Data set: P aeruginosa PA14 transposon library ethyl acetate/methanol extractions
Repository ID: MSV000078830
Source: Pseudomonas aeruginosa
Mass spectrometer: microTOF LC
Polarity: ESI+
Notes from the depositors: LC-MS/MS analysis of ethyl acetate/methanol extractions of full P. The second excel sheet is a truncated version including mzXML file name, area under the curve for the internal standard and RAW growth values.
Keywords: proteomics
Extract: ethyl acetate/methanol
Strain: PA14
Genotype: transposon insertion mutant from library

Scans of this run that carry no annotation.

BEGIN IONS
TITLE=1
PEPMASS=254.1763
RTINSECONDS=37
84.083 7
98.060 7
120.083 9
125.075 19
167.120 29
168.123 12
194.127 7
195.115 100
196.125 14
197.135 8
END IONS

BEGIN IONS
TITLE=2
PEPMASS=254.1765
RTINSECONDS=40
84.077 7
109.025 8
120.087 9
125.073 10
166.135 6
167.119 29
168.121 6
193.101 9
195.114 100
196.117 9
END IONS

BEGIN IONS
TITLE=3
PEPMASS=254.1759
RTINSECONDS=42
98.061 20
122.101 7
125.071 12
127.080 5
167.117 37
185.108 5
194.130 5
195.115 100
196.118 19
236.944 6
END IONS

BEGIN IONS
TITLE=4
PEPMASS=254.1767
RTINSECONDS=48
98.062 13
122.100 4
125.070 24
126.072 4
136.101 5
167.118 18
168.125 5
195.114 100
196.120 13
209.152 4
END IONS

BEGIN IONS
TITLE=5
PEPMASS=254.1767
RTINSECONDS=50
98.061 17
122.098 16
125.074 33
151.120 5
167.120 30
195.113 100
196.118 45
203.940 6
235.944 5
249.931 5
END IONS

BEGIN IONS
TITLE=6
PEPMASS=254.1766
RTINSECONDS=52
112.960 7
122.098 14
125.073 14
151.049 8
167.117 13
182.034 9
193.093 7
194.130 7
195.114 100
196.121 15
END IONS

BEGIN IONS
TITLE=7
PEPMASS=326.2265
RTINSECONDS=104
84.083 11
86.099 18
116.072 17
164.092 10
167.123 11
169.114 12
194.089 12
212.149 9
213.126 100
215.140 9
END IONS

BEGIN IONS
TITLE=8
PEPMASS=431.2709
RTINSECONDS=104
70.066 16
86.099 22
146.064 26
187.144 33
188.072 100
199.108 14
205.100 17
215.140 22
217.121 84
218.119 15
END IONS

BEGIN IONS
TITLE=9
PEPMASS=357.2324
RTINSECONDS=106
70.069 9
84.045 15
86.096 30
130.057 12
147.077 20
183.152 12
227.098 21
244.129 100
245.134 15
323.193 9
END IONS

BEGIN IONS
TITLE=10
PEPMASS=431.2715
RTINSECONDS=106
70.066 14
86.098 10
142.119 10
146.059 13
187.143 18
188.072 57
199.106 17
199.189 11
215.137 13
217.120 100
END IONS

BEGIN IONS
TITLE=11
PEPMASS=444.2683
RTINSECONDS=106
86.095 11
140.074 16
185.094 25
188.072 26
202.122 17
213.094 16
215.139 53
230.116 100
244.129 26
245.137 12
END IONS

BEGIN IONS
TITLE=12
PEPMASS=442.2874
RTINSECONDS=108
70.069 11
134.071 9
188.069 13
205.098 14
213.096 20
215.142 28
230.114 100
231.114 11
244.132 13
329.180 10
END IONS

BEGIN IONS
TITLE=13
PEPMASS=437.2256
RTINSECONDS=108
70.068 11
115.091 7
133.092 7
136.078 29
188.077 10
203.104 100
204.105 6
207.108 22
227.105 7
286.983 6
END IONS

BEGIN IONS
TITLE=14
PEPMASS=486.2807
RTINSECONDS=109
70.069 11
86.099 8
152.109 6
208.101 11
225.126 6
242.148 9
244.163 6
245.115 100
246.115 8
355.165 6
END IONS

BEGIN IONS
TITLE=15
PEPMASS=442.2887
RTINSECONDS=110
70.067 5
86.097 9
173.128 6
185.165 20
200.143 8
212.106 7
213.089 33
230.115 100
231.116 11
244.134 23
END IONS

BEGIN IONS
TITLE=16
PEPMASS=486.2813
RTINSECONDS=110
86.099 25
131.124 6
152.109 7
169.128 6
208.101 6
225.128 8
242.157 7
245.116 100
246.113 13
264.061 6
END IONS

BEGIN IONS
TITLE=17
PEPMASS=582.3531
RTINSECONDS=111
129.104 72
130.102 12
195.082 10
215.140 100
240.135 56
333.162 11
343.233 18
351.168 23
368.189 23
465.244 18
END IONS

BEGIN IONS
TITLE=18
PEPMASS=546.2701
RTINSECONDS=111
157.096 14
185.099 26
187.110 35
195.076 19
203.108 17
215.139 28
230.111 28
235.092 56
296.130 14
332.143 100
END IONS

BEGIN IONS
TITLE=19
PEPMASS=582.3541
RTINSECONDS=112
84.083 20
129.104 73
215.143 100
216.144 18
240.133 76
325.219 16
343.231 22
351.168 22
465.247 32
536.318 16
END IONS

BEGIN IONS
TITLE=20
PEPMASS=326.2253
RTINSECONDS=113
86.094 17
131.070 5
155.072 5
183.154 11
209.061 5
211.150 7
213.126 100
214.126 13
229.156 9
236.141 5
END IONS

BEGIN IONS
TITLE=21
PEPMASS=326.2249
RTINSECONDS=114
86.097 11
116.071 26
120.078 14
166.063 15
167.082 12
184.156 9
185.161 11
212.094 9
213.124 100
214.129 15
END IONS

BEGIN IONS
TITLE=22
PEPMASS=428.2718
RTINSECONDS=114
130.055 7
147.076 22
157.137 17
198.121 6
203.104 6
215.139 6
227.106 14
229.122 6
244.132 100
321.661 6
END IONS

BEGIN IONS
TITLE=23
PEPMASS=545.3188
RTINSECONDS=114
119.084 10
199.102 10
203.102 11
215.141 100
230.115 52
252.098 8
285.151 8
314.138 9
316.190 20
331.161 26
END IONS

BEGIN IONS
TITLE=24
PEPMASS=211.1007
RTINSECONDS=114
68.052 5
168.069 100
169.072 20
170.060 8
183.094 35
184.096 8
185.104 7
193.081 5
196.067 19
197.077 8
END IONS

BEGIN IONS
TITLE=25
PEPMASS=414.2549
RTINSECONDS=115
70.066 10
120.088 6
142.123 6
143.120 19
147.082 18
177.089 6
213.125 29
214.134 8
227.107 15
244.132 100
END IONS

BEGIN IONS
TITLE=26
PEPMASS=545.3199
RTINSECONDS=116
119.085 27
153.101 10
195.079 10
199.107 16
213.085 9
215.141 100
216.143 19
230.117 82
316.190 10
331.166 16
END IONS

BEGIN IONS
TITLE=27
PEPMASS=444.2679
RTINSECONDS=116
70.067 8
86.100 14
147.079 10
169.139 13
173.130 17
185.168 11
197.131 16
227.105 21
230.119 39
244.131 100
END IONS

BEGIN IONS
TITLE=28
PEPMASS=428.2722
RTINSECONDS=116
70.068 6
130.052 7
147.077 15
157.134 6
185.126 7
211.148 4
219.116 4
227.105 7
244.132 100
245.133 13
END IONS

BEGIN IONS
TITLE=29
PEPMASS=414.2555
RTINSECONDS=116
70.064 7
86.098 5
143.118 10
147.077 42
148.079 6
171.149 8
213.123 55
227.106 16
244.132 100
245.133 14
END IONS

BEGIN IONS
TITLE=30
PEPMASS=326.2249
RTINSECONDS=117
70.062 18
84.042 7
139.092 8
169.090 7
183.150 14
185.161 7
213.125 100
214.129 9
254.212 8
294.066 7
END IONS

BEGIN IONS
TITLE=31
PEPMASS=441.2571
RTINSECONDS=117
116.077 44
169.138 76
185.091 33
197.131 82
198.130 26
209.090 30
213.118 40
227.105 99
230.116 100
244.133 85
END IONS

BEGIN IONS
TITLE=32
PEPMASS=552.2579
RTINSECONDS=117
136.078 64
147.080 10
159.080 14
203.106 100
204.102 18
205.116 9
244.133 27
261.127 11
326.215 8
366.168 15
END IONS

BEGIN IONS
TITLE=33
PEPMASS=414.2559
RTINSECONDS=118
70.067 8
86.099 8
130.051 19
143.118 16
147.078 29
213.124 37
214.132 9
227.105 16
244.131 100
245.135 14
END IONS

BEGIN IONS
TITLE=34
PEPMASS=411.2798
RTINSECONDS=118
86.101 10
130.052 11
147.081 25
197.136 6
201.120 6
213.125 100
214.130 14
215.138 9
227.107 6
244.132 51
END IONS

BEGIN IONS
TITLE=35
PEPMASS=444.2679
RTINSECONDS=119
86.097 18
147.076 22
169.135 16
173.127 37
185.168 10
227.105 10
230.118 25
231.099 30
244.132 100
261.128 13
END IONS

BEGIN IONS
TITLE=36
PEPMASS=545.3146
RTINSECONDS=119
119.084 27
199.106 21
200.063 21
213.092 25
215.138 65
216.142 25
230.116 72
244.131 100
331.177 32
332.156 24
END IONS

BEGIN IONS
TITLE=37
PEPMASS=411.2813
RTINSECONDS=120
70.069 8
116.071 10
147.079 3
171.152 11
213.125 100
214.127 15
244.132 4
END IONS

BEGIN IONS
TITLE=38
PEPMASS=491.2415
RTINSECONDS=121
171.082 14
181.066 11
182.047 58
215.142 11
229.155 100
244.130 22
245.120 13
246.049 13
263.068 13
341.180 13
END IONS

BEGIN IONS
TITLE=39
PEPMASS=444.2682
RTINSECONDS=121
130.050 10
147.078 12
173.130 17
213.166 6
217.117 6
230.120 8
231.107 10
232.112 8
244.129 100
245.132 11
END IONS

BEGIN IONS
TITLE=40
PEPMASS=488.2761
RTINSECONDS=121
70.066 12
120.081 14
171.079 11
182.047 38
215.138 22
217.135 36
229.155 100
244.133 35
341.180 31
409.209 14
END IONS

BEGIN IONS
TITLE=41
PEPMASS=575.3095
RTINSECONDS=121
120.086 28
185.056 25
198.126 28
217.134 91
226.119 56
244.137 32
245.131 57
331.163 69
428.212 100
429.218 53
END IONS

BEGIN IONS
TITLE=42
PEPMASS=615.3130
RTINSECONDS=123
129.107 9
209.090 6
222.122 8
229.152 6
240.133 8
247.112 100
248.117 6
351.163 12
369.173 12
376.157 6
END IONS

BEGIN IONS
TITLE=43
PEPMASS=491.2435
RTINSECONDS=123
181.098 16
182.044 45
183.148 19
197.131 15
215.137 21
217.127 21
229.155 100
244.133 48
245.128 28
341.184 63
END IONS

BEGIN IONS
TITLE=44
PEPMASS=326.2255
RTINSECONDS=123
98.062 7
116.070 31
129.107 8
177.106 8
183.152 27
185.168 8
195.117 7
213.125 100
229.151 17
322.105 8
END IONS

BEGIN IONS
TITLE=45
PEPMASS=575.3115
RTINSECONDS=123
198.126 24
213.118 33
216.099 37
217.136 100
218.139 29
226.119 30
245.124 36
246.135 32
331.163 81
428.216 88
END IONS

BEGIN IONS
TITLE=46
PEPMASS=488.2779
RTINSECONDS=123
120.083 17
147.075 24
171.076 15
182.049 20
215.142 22
217.134 55
227.105 19
229.156 33
244.130 100
341.185 72
END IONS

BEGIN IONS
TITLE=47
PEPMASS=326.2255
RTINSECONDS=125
70.066 19
86.098 14
116.074 24
181.090 11
183.152 20
185.172 9
213.126 100
214.129 21
215.140 9
272.131 7
END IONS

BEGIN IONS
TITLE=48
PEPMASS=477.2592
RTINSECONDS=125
150.056 11
151.062 40
157.099 31
168.075 19
214.053 32
229.156 100
230.161 17
237.131 14
249.091 16
378.126 17
END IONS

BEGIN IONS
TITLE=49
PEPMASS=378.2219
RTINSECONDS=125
119.050 12
136.078 100
137.082 9
157.054 7
215.000 7
221.105 10
225.078 7
235.146 25
280.146 8
312.197 15
END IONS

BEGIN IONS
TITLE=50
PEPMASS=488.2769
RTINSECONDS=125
147.076 24
181.098 17
212.132 17
215.141 17
217.134 72
227.110 17
244.135 100
245.127 35
341.182 69
342.192 26
END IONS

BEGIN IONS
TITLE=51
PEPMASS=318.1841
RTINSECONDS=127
120.082 26
125.075 15
153.100 29
181.098 26
217.134 20
227.121 18
228.121 17
255.114 16
300.174 100
301.174 38
END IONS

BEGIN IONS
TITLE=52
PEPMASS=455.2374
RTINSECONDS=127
70.066 8
169.136 4
185.166 5
195.077 4
215.141 100
216.143 19
241.085 8
244.154 4
245.115 10
338.144 5
END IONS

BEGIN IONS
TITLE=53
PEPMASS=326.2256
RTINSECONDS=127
70.070 17
86.097 33
116.074 28
183.153 29
185.165 28
211.149 8
213.125 100
214.128 8
229.166 10
272.128 11
END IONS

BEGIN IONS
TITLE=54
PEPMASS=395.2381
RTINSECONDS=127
110.073 73
155.094 91
183.146 29
193.111 23
195.109 22
217.118 57
249.100 69
266.126 100
267.127 23
322.173 21
END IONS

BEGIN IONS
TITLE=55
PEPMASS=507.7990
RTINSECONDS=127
110.074 39
155.093 32
213.126 45
217.123 100
218.131 29
266.130 41
314.176 28
345.165 40
346.148 27
474.206 43
END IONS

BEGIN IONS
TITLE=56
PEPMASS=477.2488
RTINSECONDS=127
138.057 18
169.097 17
215.138 19
217.124 27
229.158 36
237.123 23
245.088 23
263.067 16
376.197 16
378.128 100
END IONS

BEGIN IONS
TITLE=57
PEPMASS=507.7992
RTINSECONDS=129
110.075 25
181.098 21
213.126 21
217.119 100
266.131 34
314.175 42
328.183 17
345.170 21
363.178 24
474.213 17
END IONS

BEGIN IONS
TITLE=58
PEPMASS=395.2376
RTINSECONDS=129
70.070 24
110.075 79
155.095 91
211.151 17
217.120 26
235.123 17
249.103 29
266.129 100
328.146 20
346.153 18
END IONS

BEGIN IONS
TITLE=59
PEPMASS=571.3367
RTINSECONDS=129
86.098 4
169.140 3
197.133 5
213.086 7
215.142 39
216.143 5
230.116 100
231.118 6
243.137 20
329.188 4
END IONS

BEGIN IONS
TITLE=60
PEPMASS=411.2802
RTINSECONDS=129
98.062 6
116.071 14
130.051 8
171.153 25
179.097 8
213.125 100
214.128 9
216.151 7
220.119 8
309.164 6
END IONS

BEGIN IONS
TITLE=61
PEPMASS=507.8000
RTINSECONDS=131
110.072 21
155.095 22
217.120 100
218.125 25
266.128 28
314.172 67
345.169 37
363.180 33
473.228 27
474.213 28
END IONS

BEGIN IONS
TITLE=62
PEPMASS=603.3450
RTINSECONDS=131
136.079 4
147.079 12
169.135 7
197.130 12
227.104 5
244.131 100
245.132 6
261.127 6
407.199 6
504.245 5
END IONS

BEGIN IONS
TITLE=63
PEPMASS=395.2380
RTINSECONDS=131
110.074 49
155.096 54
199.111 21
207.127 16
217.115 21
248.118 28
249.099 48
266.125 100
267.131 16
314.171 16
END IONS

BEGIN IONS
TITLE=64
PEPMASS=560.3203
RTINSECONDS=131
70.066 4
86.100 6
168.070 5
185.095 4
203.106 21
204.107 4
217.121 100
218.127 9
231.100 38
245.114 4
END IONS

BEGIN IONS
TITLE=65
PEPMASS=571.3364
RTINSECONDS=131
170.119 11
211.142 10
215.145 34
216.142 11
217.131 23
227.135 11
230.115 100
231.119 11
243.135 38
245.133 12
END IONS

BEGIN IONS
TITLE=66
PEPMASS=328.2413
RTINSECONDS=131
70.069 32
116.076 15
129.100 17
183.152 100
184.154 15
213.121 19
229.155 82
230.155 24
276.174 16
322.168 15
END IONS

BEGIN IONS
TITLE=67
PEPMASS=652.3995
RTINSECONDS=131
208.108 7
211.142 12
213.125 8
217.122 32
276.174 11
314.173 100
315.179 15
322.182 14
339.202 16
634.352 9
END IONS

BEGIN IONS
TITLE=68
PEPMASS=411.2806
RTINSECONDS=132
102.060 9
116.071 17
169.137 10
171.154 10
182.080 9
197.133 9
199.145 11
213.122 100
214.127 12
317.660 8
END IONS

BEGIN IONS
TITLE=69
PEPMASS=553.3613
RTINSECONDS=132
147.078 18
169.132 5
183.146 7
211.147 18
212.108 23
227.107 8
244.131 100
245.129 8
310.215 8
327.163 11
END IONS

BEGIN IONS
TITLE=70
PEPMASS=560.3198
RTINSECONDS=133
140.072 6
203.104 30
217.120 100
218.123 7
231.100 39
232.104 6
244.129 4
245.121 9
330.193 4
360.196 5
END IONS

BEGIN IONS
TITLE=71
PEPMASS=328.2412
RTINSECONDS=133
70.067 8
86.099 21
116.074 12
120.081 7
169.133 6
183.148 29
213.123 8
215.146 14
229.157 100
230.160 19
END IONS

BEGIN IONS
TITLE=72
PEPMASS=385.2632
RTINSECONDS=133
84.083 13
127.089 25
129.100 14
155.081 26
183.159 9
196.064 16
215.141 100
217.134 9
221.109 11
272.154 25
END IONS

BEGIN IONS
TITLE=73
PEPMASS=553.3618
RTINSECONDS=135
130.054 2
147.080 11
183.150 10
211.147 19
212.146 4
227.103 3
229.158 2
244.133 100
245.132 8
310.216 5
END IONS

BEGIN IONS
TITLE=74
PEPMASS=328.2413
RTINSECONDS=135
70.073 6
72.085 6
86.097 13
169.140 8
183.152 11
199.118 7
213.123 12
215.140 38
229.157 100
230.155 10
END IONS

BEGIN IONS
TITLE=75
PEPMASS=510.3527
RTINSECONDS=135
110.073 7
116.075 7
171.148 9
199.146 20
213.126 100
214.131 13
217.120 9
266.124 6
314.174 13
363.188 6
END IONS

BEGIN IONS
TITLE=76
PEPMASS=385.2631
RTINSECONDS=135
70.068 13
86.100 11
127.089 30
155.085 44
169.133 11
211.144 6
215.141 100
216.150 8
255.137 6
272.162 28
END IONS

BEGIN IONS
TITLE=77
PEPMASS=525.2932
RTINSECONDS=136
70.064 5
147.078 19
181.090 9
217.130 6
226.132 5
227.110 13
236.082 5
244.131 100
302.137 5
314.172 10
END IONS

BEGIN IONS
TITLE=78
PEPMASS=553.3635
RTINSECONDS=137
70.066 2
147.078 10
183.151 11
197.130 2
211.147 20
212.150 3
227.105 4
244.133 100
245.133 8
310.215 3
END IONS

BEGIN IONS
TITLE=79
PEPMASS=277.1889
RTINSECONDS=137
70.068 67
86.098 30
98.060 29
147.080 44
169.136 56
183.149 92
211.147 100
227.105 35
244.134 31
264.207 41
END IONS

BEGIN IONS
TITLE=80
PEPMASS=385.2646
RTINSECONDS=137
70.069 6
86.097 15
127.091 24
143.120 6
155.083 43
156.089 6
171.112 6
215.143 100
216.146 15
272.162 22
END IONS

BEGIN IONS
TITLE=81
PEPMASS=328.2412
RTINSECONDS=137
70.067 33
84.048 11
116.071 11
183.147 21
208.111 14
211.082 12
215.144 76
229.156 100
269.161 13
312.175 12
END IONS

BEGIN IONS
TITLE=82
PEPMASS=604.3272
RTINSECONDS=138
169.136 68
197.129 84
227.107 59
233.132 83
261.126 100
262.129 34
326.172 96
360.194 41
441.236 31
489.232 82
END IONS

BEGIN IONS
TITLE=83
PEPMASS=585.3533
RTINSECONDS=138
115.090 36
131.119 34
197.132 31
199.112 64
226.122 72
227.103 56
242.149 42
247.132 29
325.183 26
344.181 100
END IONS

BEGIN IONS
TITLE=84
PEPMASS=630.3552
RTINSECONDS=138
130.051 5
147.078 7
227.107 9
240.140 7
244.133 100
245.134 10
284.124 8
369.191 12
391.193 17
415.224 6
END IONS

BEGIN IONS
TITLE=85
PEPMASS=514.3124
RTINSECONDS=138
155.081 38
187.071 17
197.133 34
229.156 18
243.140 28
254.148 14
284.127 100
302.135 22
383.193 15
415.218 71
END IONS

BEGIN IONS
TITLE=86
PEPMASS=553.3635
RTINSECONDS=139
147.078 9
169.132 3
183.152 13
211.147 20
212.149 3
227.107 5
244.132 100
245.122 14
310.216 4
343.196 3
END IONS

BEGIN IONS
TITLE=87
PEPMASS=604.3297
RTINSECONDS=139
136.079 41
169.136 39
197.131 41
227.106 57
233.130 56
261.126 100
326.174 76
360.193 33
441.237 26
489.237 40
END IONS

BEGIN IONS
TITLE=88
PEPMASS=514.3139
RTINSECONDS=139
127.090 28
155.083 48
156.084 19
169.132 28
197.128 20
243.139 25
284.125 100
369.215 23
415.216 49
416.223 25
END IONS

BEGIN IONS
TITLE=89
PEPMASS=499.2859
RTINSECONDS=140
110.073 32
167.121 32
192.088 20
217.121 100
300.148 18
314.170 54
346.154 32
363.176 34
474.214 81
475.226 18
END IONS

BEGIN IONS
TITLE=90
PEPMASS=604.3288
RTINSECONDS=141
136.078 47
169.136 60
197.132 39
227.104 82
233.130 58
261.125 100
326.171 97
360.193 58
441.236 38
489.234 62
END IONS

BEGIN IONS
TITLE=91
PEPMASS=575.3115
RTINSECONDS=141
120.083 24
216.102 25
217.134 92
218.141 22
226.120 31
234.109 18
245.131 55
331.164 85
428.215 100
429.215 21
END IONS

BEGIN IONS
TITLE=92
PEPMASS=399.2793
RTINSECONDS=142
70.068 19
86.096 6
120.082 6
183.152 13
185.126 8
206.140 7
229.156 100
230.157 15
270.155 11
272.149 6
END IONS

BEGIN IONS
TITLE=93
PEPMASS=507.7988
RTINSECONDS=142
110.071 39
155.093 23
213.123 53
215.142 28
217.119 100
314.172 46
328.184 31
346.169 29
363.180 49
474.209 28
END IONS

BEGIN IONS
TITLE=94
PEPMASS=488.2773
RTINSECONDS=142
70.069 21
120.084 31
147.080 26
211.143 11
217.137 84
244.130 100
245.125 42
261.131 10
341.185 50
342.180 21
END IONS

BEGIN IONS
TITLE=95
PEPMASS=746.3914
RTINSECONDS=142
217.133 34
229.161 18
244.168 100
259.072 22
284.129 28
383.192 54
468.283 28
475.212 20
496.279 22
497.267 25
END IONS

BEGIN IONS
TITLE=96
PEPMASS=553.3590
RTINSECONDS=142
136.077 18
167.082 14
183.150 26
211.149 27
212.109 22
213.113 12
229.155 56
230.113 43
244.128 48
245.115 100
END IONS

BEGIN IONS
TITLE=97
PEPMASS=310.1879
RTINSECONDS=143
70.069 15
120.088 13
129.105 19
130.091 13
147.115 47
217.134 23
218.142 13
226.155 13
244.167 100
300.177 12
END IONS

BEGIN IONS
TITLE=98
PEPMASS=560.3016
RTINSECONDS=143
141.104 14
169.100 41
217.134 6
245.117 100
246.117 11
263.138 4
298.159 4
316.166 5
360.193 4
392.183 8
END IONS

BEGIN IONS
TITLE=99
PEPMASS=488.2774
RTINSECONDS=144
70.068 13
116.071 8
120.085 20
126.055 8
147.076 21
217.134 47
233.131 8
244.130 100
245.134 36
341.182 47
END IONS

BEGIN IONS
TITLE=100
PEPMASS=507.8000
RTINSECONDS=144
110.071 29
155.090 28
213.125 56
217.121 100
266.122 27
314.175 29
345.168 35
363.174 45
446.216 29
474.208 34
END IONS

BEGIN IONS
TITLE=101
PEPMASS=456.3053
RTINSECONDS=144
70.064 13
169.133 19
197.130 32
198.127 31
226.121 100
242.152 35
243.139 36
260.160 34
340.188 22
357.212 61
END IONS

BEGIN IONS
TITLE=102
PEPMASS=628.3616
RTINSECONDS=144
159.081 30
187.072 41
197.130 27
243.140 46
256.128 31
284.129 60
314.170 47
315.166 37
376.168 30
415.221 100
END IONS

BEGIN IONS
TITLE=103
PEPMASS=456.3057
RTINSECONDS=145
115.088 26
169.137 37
197.133 33
198.124 33
226.121 98
242.152 64
243.140 58
260.165 35
340.189 41
357.217 100
END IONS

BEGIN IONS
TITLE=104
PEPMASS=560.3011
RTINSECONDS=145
120.084 5
141.105 14
169.098 30
217.136 6
245.116 100
246.117 7
298.157 5
316.166 5
360.196 4
392.186 6
END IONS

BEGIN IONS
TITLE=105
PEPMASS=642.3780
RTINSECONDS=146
115.091 12
198.128 21
226.123 100
229.122 10
355.159 37
356.163 14
357.179 14
455.216 14
472.240 63
473.246 16
END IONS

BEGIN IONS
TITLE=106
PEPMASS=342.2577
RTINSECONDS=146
86.097 5
130.065 5
140.146 5
159.081 5
165.086 7
183.155 19
184.147 5
211.114 5
229.155 100
230.163 13
END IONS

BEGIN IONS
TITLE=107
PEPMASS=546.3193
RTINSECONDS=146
136.080 27
217.117 20
226.120 22
229.155 23
233.129 100
234.137 19
245.123 18
261.125 54
262.126 27
279.138 25
END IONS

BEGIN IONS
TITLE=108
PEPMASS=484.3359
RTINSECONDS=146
86.094 7
127.087 8
155.083 29
185.165 24
213.161 11
215.141 100
216.147 7
254.151 9
272.161 69
395.226 9
END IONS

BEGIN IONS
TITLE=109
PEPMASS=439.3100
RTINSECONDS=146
70.070 14
183.151 100
184.153 14
195.110 15
211.144 55
212.147 15
229.156 79
247.780 13
326.210 76
327.208 14
END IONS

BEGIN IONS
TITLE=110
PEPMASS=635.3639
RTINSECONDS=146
185.091 11
217.121 35
244.129 32
245.122 12
277.093 11
296.159 12
314.172 100
315.178 20
341.186 58
391.236 10
END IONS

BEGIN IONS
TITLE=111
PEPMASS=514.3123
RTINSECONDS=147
72.081 4
159.076 13
183.151 3
187.074 19
213.120 5
229.157 100
230.159 15
241.116 3
340.164 3
427.693 3
END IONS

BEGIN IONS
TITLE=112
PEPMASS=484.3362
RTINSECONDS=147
127.088 13
155.084 46
185.167 21
213.162 9
215.142 100
216.143 15
254.152 11
255.138 9
270.181 8
272.162 61
END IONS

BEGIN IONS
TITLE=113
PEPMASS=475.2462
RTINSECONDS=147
70.066 6
153.070 3
159.064 2
171.079 23
183.152 6
219.082 20
220.090 3
229.069 3
229.157 100
230.159 16
END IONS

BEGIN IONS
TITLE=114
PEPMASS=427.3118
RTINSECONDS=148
70.067 6
71.071 7
86.095 4
169.133 13
185.166 13
211.144 6
214.169 3
215.142 100
216.143 10
229.156 3
END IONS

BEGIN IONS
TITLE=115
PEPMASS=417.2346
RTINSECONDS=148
70.068 27
120.083 32
127.090 73
155.084 100
216.119 14
217.127 17
233.092 15
244.166 16
245.136 15
263.141 28
END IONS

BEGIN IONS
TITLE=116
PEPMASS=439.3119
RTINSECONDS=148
71.065 11
84.077 11
183.151 58
195.111 21
211.146 52
213.123 12
229.154 100
326.209 97
328.208 12
350.993 13
END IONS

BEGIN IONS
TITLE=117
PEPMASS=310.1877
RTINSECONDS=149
70.067 53
84.082 26
104.057 19
120.084 35
147.114 27
217.135 57
226.157 17
244.168 100
245.164 24
300.165 19
END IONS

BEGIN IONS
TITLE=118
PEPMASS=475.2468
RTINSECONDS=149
70.066 3
104.052 5
159.071 3
171.079 30
183.149 5
219.080 17
229.064 3
229.157 100
230.162 15
247.073 2
END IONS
